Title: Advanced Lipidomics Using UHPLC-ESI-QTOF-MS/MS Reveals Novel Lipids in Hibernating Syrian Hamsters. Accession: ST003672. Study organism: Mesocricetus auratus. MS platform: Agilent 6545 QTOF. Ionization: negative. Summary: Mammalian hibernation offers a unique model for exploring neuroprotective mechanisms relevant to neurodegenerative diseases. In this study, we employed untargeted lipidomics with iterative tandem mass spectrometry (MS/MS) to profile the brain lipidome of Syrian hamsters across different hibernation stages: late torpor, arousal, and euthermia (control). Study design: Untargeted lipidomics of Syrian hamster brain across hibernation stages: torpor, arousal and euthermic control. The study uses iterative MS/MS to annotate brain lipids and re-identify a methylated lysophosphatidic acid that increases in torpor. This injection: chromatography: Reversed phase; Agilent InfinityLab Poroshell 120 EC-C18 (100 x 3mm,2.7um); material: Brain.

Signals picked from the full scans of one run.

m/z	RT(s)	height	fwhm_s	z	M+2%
391.322	281	5.9e2	3	-	-
786.521	281	1.1e3	2	1	-
824.508	281	7.0e2	12	-	-
398.334	281	6.1e2	9	-	-
846.548	282	8.8e2	3	-	-
717.506	282	1.5e3	4	1	-
397.311	282	2.1e3	4	1	-
121.029	282	8.1e2	7	-	-
475.342	282	3.2e3	3	1	-
915.598	282	1.3e3	3	-	-
848.563	282	8.9e2	10	1	-
769.494	282	8.3e2	20	-	-
581.404	283	2.3e3	5	1	15
807.505	283	9.8e2	5	-	-
591.390	283	6.4e2	5	1	-
800.508	283	6.2e2	4	-	-
786.500	283	1.0e3	12	-	-
775.480	283	6.2e2	11	-	-
784.485	284	1.3e3	4	-	-
757.465	284	6.0e2	11	1	-
917.538	284	1.0e3	3	-	-
479.373	285	2.1e3	4	1	-
787.503	285	6.3e2	13	-	-
519.280	285	1.2e3	38	-	-
832.568	285	9.0e2	8	-	-
411.277	285	6.6e2	37	-	-
157.123	285	6.1e2	3	-	-
457.353	285	7.4e2	3	-	-
253.082	285	5.9e2	4	-	-
918.542	285	5.9e2	3	-	-
743.521	286	1.0e3	4	1	-
414.358	286	1.7e3	3	1	-
784.547	286	5.9e2	5	-	-
213.058	287	7.9e2	7	-	-
901.543	287	7.7e2	4	1	-
393.298	287	6.9e2	2	-	-
765.513	287	8.4e2	21	-	-
361.311	287	6.7e2	4	-	-
899.528	288	6.2e2	4	-	-
745.501	288	1.6e3	10	-	-
794.501	288	6.7e2	14	1	-
830.552	288	6.6e2	7	-	-
469.296	289	1.4e3	13	-	-
791.510	289	8.8e2	20	-	-
746.503	289	9.0e2	9	-	-
440.375	289	1.8e3	3	1	-
145.050	289	6.4e2	12	-	-
750.481	290	8.6e2	4	1	-
142.020	291	6.1e2	22	-	-
936.607	291	1.3e3	5	1	-
455.278	291	8.7e2	8	-	-
1241.070	291	5.8e2	4	-	-
747.504	291	6.2e2	16	-	-
729.507	291	2.7e3	6	1	-
419.312	291	7.9e2	4	-	-
733.502	292	1.7e3	10	1	-
427.342	292	9.8e2	4	-	-
701.475	292	2.1e3	6	1	-
395.313	292	1.6e3	94	-	-
983.019	292	7.8e2	1	-	-
743.603	292	7.7e2	2	-	-
435.294	292	6.4e2	3	-	-
745.599	292	6.3e2	3	1	-
731.510	293	6.3e2	7	1	-
800.510	293	6.0e2	4	-	-
717.506	293	2.0e3	5	1	-
917.539	293	6.1e2	6	-	-
483.347	294	9.1e2	4	-	-
394.317	294	5.8e2	3	-	-
771.500	294	7.5e2	2	-	-
383.352	295	2.9e3	11	-	-
957.468	295	6.6e2	4	-	-
822.545	295	6.6e2	5	-	-
421.306	296	1.4e3	4	-	-
727.490	296	1.1e3	9	1	-
771.486	296	7.4e2	2	-	-
916.472	296	6.2e2	8	2	-
1080.593	296	5.9e2	5	1	-
999.595	296	7.1e2	3	-	-
916.588	296	2.5e3	4	1	-
479.373	296	1.8e3	4	1	-
171.102	296	9.0e2	4	-	-
998.591	297	1.0e3	6	-	-
875.463	297	6.4e2	6	1	-
769.494	297	5.9e2	3	-	-
384.356	297	8.2e2	11	-	-
784.548	297	6.9e2	5	1	-
412.351	297	6.3e2	23	-	-
743.521	298	1.2e3	6	1	-
1095.524	298	1.9e3	4	2	-
794.501	298	7.2e2	11	1	-
336.326	298	6.7e2	3	-	-
1136.024	298	1.0e3	3	2	-
1084.031	299	3.1e3	4	2	-
1137.026	299	9.1e2	4	-	-
1095.023	299	1.9e3	4	-	-
715.491	299	1.1e3	7	-	-
461.363	299	9.8e2	4	1	-
471.369	300	2.3e3	4	1	-
860.600	300	1.1e3	6	-	-
